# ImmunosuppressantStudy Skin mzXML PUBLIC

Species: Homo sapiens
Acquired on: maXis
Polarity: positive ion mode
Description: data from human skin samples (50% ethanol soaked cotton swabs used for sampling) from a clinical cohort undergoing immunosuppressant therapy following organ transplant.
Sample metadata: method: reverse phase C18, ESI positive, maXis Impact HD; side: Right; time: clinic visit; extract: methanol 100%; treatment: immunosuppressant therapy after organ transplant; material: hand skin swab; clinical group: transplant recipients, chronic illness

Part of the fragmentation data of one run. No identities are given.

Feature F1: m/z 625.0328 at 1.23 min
331.9547; 0.031
393.9695; 0.057
413.9761; 0.033
455.9846; 0.063
475.9931; 0.064
477.9897; 0.108
540.0063; 0.172
541.0074; 0.060
558.0179; 0.057
622.0281; 1.000
623.0300; 0.366

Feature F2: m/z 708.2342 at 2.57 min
192.0424; 0.031
211.0745; 0.197
212.0832; 0.052
225.0937; 0.067
263.1069; 0.062
273.0929; 0.038
281.1103; 0.041
291.1026; 0.097
309.1133; 0.275
310.1155; 0.091
327.0929; 0.072
327.1258; 0.032
334.0972; 0.039
345.1330; 0.062
367.1155; 1.000
368.1173; 0.113
373.1120; 0.031
385.1284; 0.046
536.1704; 0.117
536.6682; 0.088
537.1820; 0.033

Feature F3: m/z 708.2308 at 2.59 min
211.0763; 0.255
212.0805; 0.053
225.0917; 0.114
263.1065; 0.048
273.0888; 0.047
291.1019; 0.159
309.1115; 0.263
310.1160; 0.089
327.0920; 0.047
334.0961; 0.045
336.0944; 0.042
345.1336; 0.086
355.1059; 0.053
364.1096; 0.057
365.1113; 0.048
367.1151; 1.000
367.1685; 0.040
368.1214; 0.137
385.1238; 0.058
536.1673; 0.116
536.6716; 0.101
537.1702; 0.058

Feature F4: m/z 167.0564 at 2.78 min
81.0307; 0.266
89.0408; 0.298
124.9892; 0.250
133.0147; 1.000
135.0150; 0.194
138.0322; 0.298
151.0223; 0.718
152.0222; 0.177

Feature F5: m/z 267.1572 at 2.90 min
121.0598; 0.049
125.0093; 0.053
128.0618; 0.091
129.0707; 0.067
131.0842; 0.078
132.0893; 0.049
139.0507; 0.059
145.0675; 0.116
146.0728; 0.062
156.0353; 0.075
157.0656; 0.078
172.0572; 0.050
176.0445; 0.056
185.0588; 0.052
189.0534; 0.068
199.0719; 0.061
201.0540; 0.056
203.0707; 0.064
204.0767; 0.087
205.0856; 0.094
249.1463; 0.114
267.1570; 1.000

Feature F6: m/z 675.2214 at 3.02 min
211.0748; 0.088
237.0912; 0.103
238.0959; 0.070
265.1265; 0.061
275.1119; 0.073
291.1029; 0.241
292.1060; 0.054
293.1171; 0.125
309.1125; 0.159
310.1164; 0.088
311.1280; 0.605
312.1338; 0.190
329.1357; 0.117
337.0907; 0.138
338.1005; 0.062
346.0974; 0.218
347.1045; 0.330
348.1085; 0.093
349.1051; 1.000
350.1115; 0.164
351.1195; 0.504
352.1219; 0.080

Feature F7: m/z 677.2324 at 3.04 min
183.0352; 0.040
211.0780; 0.065
237.0903; 0.064
266.1257; 0.037
291.1003; 0.042
293.1181; 0.063
311.1280; 0.384
312.1301; 0.126
329.1373; 0.078
330.1403; 0.056
339.1049; 0.044
346.0944; 0.045
347.1035; 0.254
348.1103; 0.130
349.1051; 0.981
350.1082; 0.274
351.1196; 1.000
352.1227; 0.160
363.0352; 0.043
365.0661; 0.038
369.1344; 0.048
381.0560; 0.035

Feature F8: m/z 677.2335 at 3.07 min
237.0900; 0.035
311.1255; 0.072
329.1349; 0.031
347.1049; 0.089
349.1045; 1.000
350.1079; 0.237
351.1197; 0.357
352.1267; 0.070
367.1141; 0.036

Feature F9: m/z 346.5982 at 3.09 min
155.0859; 0.125
177.0935; 0.099
199.0749; 0.261
200.0751; 0.100
202.0790; 0.104
207.0803; 0.133
211.0747; 1.000
212.0785; 0.223
217.0997; 0.120
219.0878; 0.124
223.0758; 0.133
231.0818; 0.111
234.0754; 0.098
237.0921; 0.464
241.0874; 0.127
245.0950; 0.141
248.0840; 0.106
249.0962; 0.106
263.1053; 0.230
264.1125; 0.119
275.1110; 0.124
291.0998; 0.313

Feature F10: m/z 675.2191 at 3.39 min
143.0226; 0.046
181.0505; 0.079
235.0925; 0.078
291.1095; 0.046
292.1135; 0.054
309.1152; 0.052
337.0898; 0.049
346.0952; 0.130
348.1563; 0.047
349.1047; 1.000
349.1587; 0.056
349.1973; 0.101
350.1088; 0.387
351.1086; 0.051
351.1723; 0.069
351.2140; 0.072
352.2201; 0.047
367.1142; 0.041
368.1177; 0.047
371.0764; 0.048
487.1483; 0.039
496.1472; 0.043

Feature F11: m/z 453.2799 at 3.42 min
123.0819; 0.086
127.1133; 0.075
137.1027; 0.077
153.0500; 0.070
199.0824; 0.079
201.1247; 0.089
211.0557; 0.070
228.0578; 0.072
247.1347; 0.072
273.1201; 0.082
299.0045; 0.075
337.1679; 0.082
369.0615; 0.072
379.1529; 0.093
384.0858; 0.089
386.6620; 0.072
433.2584; 0.117
434.2621; 0.128
435.2679; 0.112
451.2270; 0.235
451.2679; 0.317
453.2825; 1.000

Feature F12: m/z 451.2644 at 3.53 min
95.0508; 0.097
121.0993; 0.100
124.0470; 0.097
130.0761; 0.109
165.0809; 0.097
173.0754; 0.097
233.1164; 0.131
235.1003; 0.097
241.1386; 0.097
247.1345; 0.114
249.1505; 0.106
253.1053; 0.100
258.1395; 0.100
303.0593; 0.100
307.1443; 0.125
393.2347; 0.100
433.2068; 0.153
433.2500; 0.111
435.2400; 0.131
449.2161; 0.148
449.2523; 0.192
451.2662; 1.000
